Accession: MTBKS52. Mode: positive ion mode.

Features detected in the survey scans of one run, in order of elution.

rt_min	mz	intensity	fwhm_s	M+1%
10.56	261.223	3.9e1	9	15
10.56	515.336	2.7e1	4	-
10.56	704.332	2.1e1	3	-
10.56	705.848	1.4e1	5	-
10.56	142.961	1.2e1	4	-
10.56	309.209	1.2e1	4	-
10.56	111.987	1.1e1	4	-
10.56	498.311	8.1e0	5	-
10.57	695.401	4.3e1	4	-
10.57	101.069	7.1e0	12	-
10.58	139.991	3.3e1	5	-
10.58	125.970	7.1e0	3	-
10.59	497.312	2.7e1	7	-
10.59	366.650	9.5e0	2	-
10.59	101.009	6.1e0	4	-
10.59	102.032	5.2e0	8	-
10.61	595.284	2.8e1	7	-
10.63	115.966	2.2e1	6	-
10.64	130.972	3.2e1	12	-
10.64	143.960	2.5e1	13	-
10.64	450.216	5.1e0	3	-
10.65	577.281	1.4e1	7	-
10.65	101.509	6.1e0	3	-
10.65	469.148	6.1e0	4	-
10.65	128.954	3.5e1	16	-
10.65	117.950	9.5e0	5	-
10.66	515.329	1.1e1	4	-
10.67	102.092	1.5e1	2	-
10.68	286.117	6.1e0	4	-
10.69	143.966	2.5e1	11	-
10.69	101.071	7.1e0	4	-
10.69	282.922	6.1e0	3	-
10.70	492.282	2.1e1	3	-
10.70	617.275	1.3e1	6	-
10.71	154.998	2.6e1	2	-
10.71	111.522	2.6e1	24	-
10.71	113.020	1.4e1	4	-
10.72	335.260	1.9e1	5	-
10.73	146.973	6.1e0	5	-
10.74	144.989	7.1e0	4	-
10.75	140.995	1.4e1	5	-
10.75	223.987	8.6e0	6	-
10.76	130.969	3.0e1	15	-
10.76	112.518	1.8e1	5	-
10.76	142.963	1.3e1	4	-
10.79	102.094	1.3e1	6	-
10.79	165.988	1.1e1	11	-
10.80	100.008	6.1e0	5	-
10.82	130.968	3.0e1	8	-
10.82	241.887	2.6e1	10	-
10.82	102.036	5.1e0	5	-
10.82	153.980	8.4e0	7	-
10.83	201.012	2.1e1	6	-
10.85	110.019	3.5e1	35	-
10.87	144.987	6.1e0	5	-
10.87	128.954	3.4e1	9	-
10.87	186.964	3.3e1	9	-
10.87	101.505	7.1e0	9	-
10.88	115.965	2.1e1	18	-
10.88	110.520	8.1e0	5	-
10.90	112.518	2.1e1	4	-
10.90	145.957	1.3e1	4	-
10.91	113.016	1.3e1	7	-
10.91	284.909	7.1e0	3	-
10.93	128.957	2.5e1	3	-
10.93	158.007	1.6e1	8	-
10.93	184.992	2.6e1	8	-
10.93	241.889	1.7e1	4	-
10.93	351.150	1.5e1	4	-
10.94	331.149	1.8e1	6	-
10.94	243.886	9.5e0	4	-
10.94	126.966	6.1e0	5	-
10.96	259.206	1.1e1	3	-
10.96	102.032	8.7e0	4	-
10.97	111.984	2.0e1	5	-
10.97	102.094	1.6e1	4	-
10.97	159.974	1.1e1	5	-
10.98	111.524	2.1e1	4	-
10.98	149.950	7.1e0	5	-
10.98	145.960	2.2e1	5	-
10.98	100.013	7.1e0	10	-
10.99	143.962	2.5e1	8	-
11.00	111.980	1.5e1	6	-
11.00	101.010	6.1e0	6	-
11.01	171.997	5.1e0	4	-
11.02	223.994	7.1e0	5	-
11.03	112.522	1.4e1	9	-
11.03	101.073	1.1e1	5	-
11.04	140.998	1.8e1	5	-
11.04	349.148	6.1e0	4	-
11.06	140.957	8.1e0	3	-
11.07	130.012	7.1e0	5	-
11.08	110.021	3.2e1	5	-
11.09	159.966	1.5e1	5	-
11.09	368.161	6.1e0	5	-
11.10	128.957	3.1e1	12	-
11.10	113.016	1.6e1	4	-
11.12	102.089	1.2e1	6	-
11.12	160.981	6.1e0	5	-
11.13	300.972	1.8e1	4	-
11.14	558.167	4.7e1	10	-
11.14	561.184	2.8e1	9	-
11.14	100.016	1.4e1	3	-
11.14	563.177	1.4e1	5	-
11.14	307.199	1.3e1	3	31
11.14	142.963	9.1e0	4	-
11.14	101.508	8.1e0	14	-
11.15	140.999	1.4e1	2	-
11.15	556.182	7.1e0	3	-
11.15	469.241	4.5e1	5	-
11.15	155.006	2.1e1	4	-
11.15	281.094	1.7e1	5	-
11.15	159.970	1.1e1	4	-
11.15	110.522	6.1e0	6	-
11.16	559.171	4.2e1	6	-
11.16	139.990	3.2e1	29	-
11.16	560.185	2.1e1	6	-
11.16	534.230	6.1e0	4	-
11.17	158.004	1.8e1	6	-
11.18	337.276	3.5e1	6	-
11.18	101.074	9.8e0	5	-
11.18	658.095	9.1e0	5	-
11.20	186.961	3.0e1	9	-
11.20	115.968	2.5e1	20	-
11.20	112.519	1.7e1	8	-
11.20	172.001	7.1e0	7	-
11.21	143.964	2.4e1	8	-
11.21	145.956	8.9e0	4	-
11.22	130.972	2.5e1	12	-
11.23	412.207	2.2e1	6	-
11.23	201.012	2.0e1	9	-
11.23	112.962	1.4e1	5	-
11.23	300.984	1.1e1	5	-
11.24	619.256	1.8e1	5	-
11.25	102.094	1.5e1	6	-
11.25	144.983	9.6e0	3	-
11.26	452.248	3.4e1	6	-
11.26	278.629	1.2e1	5	-
11.26	111.978	1.1e1	6	-
11.26	142.996	7.1e0	5	-
11.26	115.968	2.4e1	3	-
11.27	101.071	1.1e1	7	-
11.29	102.033	8.1e0	4	-
11.30	158.967	4.8e1	6	-
11.30	632.201	4.0e1	6	-
11.30	154.997	2.5e1	3	-
11.30	241.890	2.3e1	13	-
11.31	335.253	2.8e1	6	-
11.31	617.244	1.5e1	3	-
11.31	497.311	4.1e1	8	-
11.31	354.281	3.9e1	4	-
11.31	601.272	2.5e1	5	-
11.31	286.125	8.3e0	4	-
11.31	303.888	6.8e0	5	-
11.32	261.227	3.2e1	8	-
11.32	537.312	3.0e1	6	-
11.32	638.216	1.2e1	6	-
11.32	153.980	1.1e1	3	-
11.33	561.275	4.3e1	8	-
11.33	140.954	9.1e0	4	-
11.33	102.012	6.6e0	6	-
11.35	596.325	2.4e1	4	-
11.35	337.271	2.3e1	6	-
11.35	101.067	1.0e1	2	-
11.35	101.010	9.1e0	11	-
11.36	114.017	9.1e0	3	-
11.37	523.299	4.1e1	4	-
11.37	115.967	3.0e1	14	-
11.37	524.291	1.5e1	5	-
11.37	140.995	1.4e1	4	-
11.37	617.266	6.1e0	6	-
11.37	102.093	1.4e1	5	-
11.37	243.894	1.1e1	5	-
11.38	495.198	7.1e0	7	-
11.39	632.191	3.0e1	3	-
11.39	125.966	1.0e1	4	-
11.40	184.987	3.2e1	13	-
11.40	100.012	1.5e1	20	-
11.40	636.195	1.4e1	5	-
11.40	142.962	7.1e0	7	-
11.41	112.966	1.2e1	5	-
11.41	156.969	6.1e0	3	-
11.41	114.972	6.1e0	5	-
11.42	113.016	1.6e1	21	-
11.42	223.995	6.4e0	4	-
11.42	154.996	2.3e1	3	-
11.42	140.999	1.5e1	6	-
11.43	111.522	3.2e1	24	-
11.44	139.993	3.7e1	4	-
11.45	143.964	3.2e1	11	-
11.45	124.963	5.1e0	6	-
11.48	527.233	2.3e1	3	-
11.48	112.962	1.1e1	8	-
11.48	524.313	1.2e1	5	-
11.48	242.888	7.3e0	4	-
11.50	505.263	3.8e1	7	-
11.50	334.243	2.4e1	4	-
11.50	259.210	2.1e1	4	-
11.50	562.202	1.1e1	3	-
11.51	412.228	1.5e1	5	-
11.51	158.006	1.3e1	12	-
11.51	223.996	8.1e0	3	-
11.51	153.981	7.1e0	5	-
11.52	560.181	2.3e1	5	-
11.52	102.090	1.3e1	3	-
11.53	561.190	3.4e1	3	-
11.53	128.957	2.8e1	11	-
11.53	140.996	1.9e1	7	-
11.53	469.128	1.2e1	6	-
11.53	142.965	8.1e0	4	-
11.54	142.992	1.1e1	4	-
11.54	125.970	1.1e1	4	-
11.56	532.353	4.5e1	4	-
11.56	185.985	1.5e1	4	-
11.56	229.049	9.1e0	3	-
11.56	300.979	9.1e0	6	-
11.57	538.294	2.5e1	2	-
11.57	171.998	6.1e0	4	-
11.58	112.519	1.7e1	28	-
11.58	159.964	1.0e1	3	-
11.58	102.093	9.1e0	7	-
11.58	355.285	8.9e0	3	-
11.58	287.627	8.1e0	3	-
11.59	569.245	1.9e1	7	-
11.59	130.968	1.9e1	6	-
11.59	546.359	1.6e1	5	-
11.59	309.212	1.0e1	5	-
11.59	286.117	9.1e0	3	-
11.59	581.290	9.1e0	3	-
11.59	112.963	7.6e0	4	-
11.60	241.893	2.6e1	7	-
11.60	115.969	2.1e1	4	-
11.60	124.962	5.3e0	5	-
11.61	101.010	7.1e0	11	-
11.61	137.964	6.1e0	6	-
11.62	633.208	1.9e1	7	-
11.63	537.312	2.7e1	3	-
11.63	596.315	8.1e0	5	-
11.64	101.070	1.6e1	7	-
11.67	139.991	4.1e1	19	-
11.68	154.991	2.7e1	5	-
11.68	159.966	6.1e0	4	-
11.68	110.522	6.1e0	6	-
11.69	113.016	2.1e1	8	-
11.70	102.089	1.1e1	4	-
11.70	117.960	7.1e0	4	-
11.70	149.959	6.1e0	8	-
11.71	140.992	2.3e1	3	-
11.71	145.952	1.4e1	3	-
11.72	650.229	1.8e1	4	-
11.72	144.991	6.8e0	4	-
11.72	353.184	6.6e0	4	-
11.72	109.519	5.1e0	6	-
11.73	201.005	1.9e1	5	-
11.73	335.156	1.4e1	4	-
11.73	619.275	1.1e1	5	-
11.74	143.960	3.1e1	6	-
11.75	619.293	1.3e1	3	-
11.75	115.970	2.3e1	10	-
11.75	101.073	1.2e1	2	-
11.75	113.523	6.1e0	5	-
11.76	186.960	2.3e1	4	-
11.77	114.012	8.1e0	4	-
11.78	184.987	3.2e1	6	-
11.78	223.991	1.3e1	9	-
11.78	256.916	6.0e0	3	-
11.79	140.994	2.0e1	6	-
11.79	100.014	1.2e1	5	-
11.79	101.964	5.6e0	5	-
11.80	112.518	2.2e1	9	-
11.80	112.965	9.1e0	5	-
11.80	142.958	6.1e0	4	-
11.80	158.006	1.4e1	12	-
11.80	117.963	1.2e1	6	-
11.81	113.019	2.1e1	13	-
11.81	650.238	8.1e0	5	-
11.82	496.349	4.0e1	6	-
11.83	114.079	6.8e0	4	-
11.85	112.084	7.1e0	4	-
11.85	172.993	5.1e0	5	-
11.86	140.999	2.4e1	4	-
11.86	111.519	2.1e1	6	-
11.86	169.983	9.3e0	2	-
11.87	113.014	1.9e1	6	-
11.88	125.967	1.1e1	6	-
11.88	159.967	9.1e0	4	-
11.89	130.010	7.1e0	8	-
11.89	107.071	5.1e0	4	-
11.90	110.520	6.1e0	8	-
11.90	102.511	5.1e0	4	-
11.91	102.095	1.5e1	5	-
11.91	101.509	1.1e1	7	-
11.93	101.071	1.3e1	7	-
11.94	572.431	2.8e1	4	-
11.94	165.990	1.0e1	4	-
11.95	573.454	1.4e1	2	-
11.95	261.218	1.3e1	5	-
11.95	101.008	9.1e0	3	-
11.95	111.982	8.4e0	5	-
11.95	142.999	8.1e0	5	-
11.96	113.018	1.9e1	15	-
11.97	156.984	1.3e1	4	-
11.97	410.342	9.1e0	3	-
11.97	503.351	7.1e0	5	-
11.97	433.239	3.7e1	7	-
11.98	101.961	6.1e0	8	-
12.00	291.256	4.8e1	8	-
12.00	143.963	3.4e1	18	-
12.00	467.360	2.6e1	3	-
12.00	512.415	1.3e1	7	-
12.00	284.921	9.1e0	5	-
12.00	137.964	8.1e0	9	-
12.02	139.991	4.3e1	11	-
12.02	313.248	3.3e1	3	-
12.02	498.403	2.4e1	7	-
12.02	102.093	1.1e1	5	-
12.02	151.092	5.1e0	5	-
12.02	139.988	4.6e1	12	-
12.02	128.956	2.1e1	11	-
12.02	124.958	7.1e0	5	-
12.03	115.966	2.5e1	7	-
12.03	141.003	2.1e1	3	-
12.04	381.337	1.8e1	5	-
12.04	394.357	1.2e1	4	-
12.04	110.520	6.1e0	7	-
12.05	397.332	1.9e1	5	-
12.05	101.506	9.1e0	6	-
12.07	117.959	8.2e0	5	-
12.08	371.296	1.8e1	6	-
12.08	137.976	1.3e1	2	-
12.08	101.971	7.1e0	4	-
12.08	455.303	3.7e1	5	-
12.08	381.346	1.4e1	5	-
12.08	446.318	1.3e1	4	-
12.08	159.969	1.0e1	6	-
12.09	112.518	2.4e1	15	-
12.11	393.319	1.3e1	3	-
12.12	151.104	6.1e0	4	-
12.12	109.520	6.0e0	7	-
12.13	415.309	2.3e1	4	-
12.13	153.983	7.3e0	6	-
12.13	162.103	5.1e0	5	-
12.14	128.950	1.8e1	5	-
12.15	100.011	1.4e1	18	-
12.15	124.959	8.1e0	6	-
12.15	518.330	7.1e0	3	-
12.15	114.019	7.1e0	5	-
12.16	243.897	1.7e1	4	-
12.17	101.506	9.1e0	2	-
12.18	371.286	1.8e1	4	-
12.18	327.248	1.4e1	4	-
12.19	186.968	3.1e1	5	-
12.19	101.072	1.4e1	12	-
12.20	579.293	2.7e1	4	-
12.20	130.968	1.7e1	6	-
12.21	184.985	3.0e1	4	-
12.21	114.013	1.0e1	4	-
12.21	161.972	5.1e0	4	-
12.22	154.966	1.7e1	4	-
12.23	143.963	4.2e1	11	-
12.24	523.356	3.0e1	6	30
12.24	350.319	1.6e1	5	-
12.24	145.961	1.6e1	6	-
12.24	100.013	1.2e1	4	-
12.24	101.509	8.2e0	9	-
12.24	126.958	6.1e0	7	-
12.25	171.980	5.1e0	3	-
12.26	140.998	3.1e1	15	-
12.26	437.341	5.1e0	3	-
12.27	371.286	1.4e1	5	-
12.28	313.903	7.1e0	4	-
12.28	454.397	7.1e0	5	-
12.29	184.990	3.9e1	30	-
12.29	114.075	1.1e1	3	-
12.29	111.975	1.1e1	5	-
12.29	147.955	6.2e0	4	-
12.30	143.960	3.8e1	3	-
12.30	111.521	3.3e1	37	-
12.30	165.987	1.7e1	11	-
12.30	185.990	1.1e1	3	-
12.30	101.011	8.1e0	3	-
12.30	138.983	1.4e1	6	-
12.31	144.987	8.1e0	6	-
12.33	139.992	4.3e1	7	-
12.33	201.010	1.4e1	6	-
12.33	108.025	6.6e0	2	-
12.34	185.987	7.1e0	3	-
12.35	110.019	4.3e1	94	-
12.35	143.966	3.5e1	4	-
12.35	115.969	3.3e1	8	-
12.35	159.975	1.0e1	7	-
12.35	102.509	5.6e0	9	-
12.38	114.960	6.1e0	3	-
12.40	101.074	1.1e1	5	-
12.40	160.974	7.1e0	6	-
12.41	130.013	8.1e0	5	-
12.41	102.032	7.1e0	6	-
12.41	145.961	2.1e1	5	-
12.42	117.960	1.2e1	5	-
12.42	110.519	6.1e0	4	-
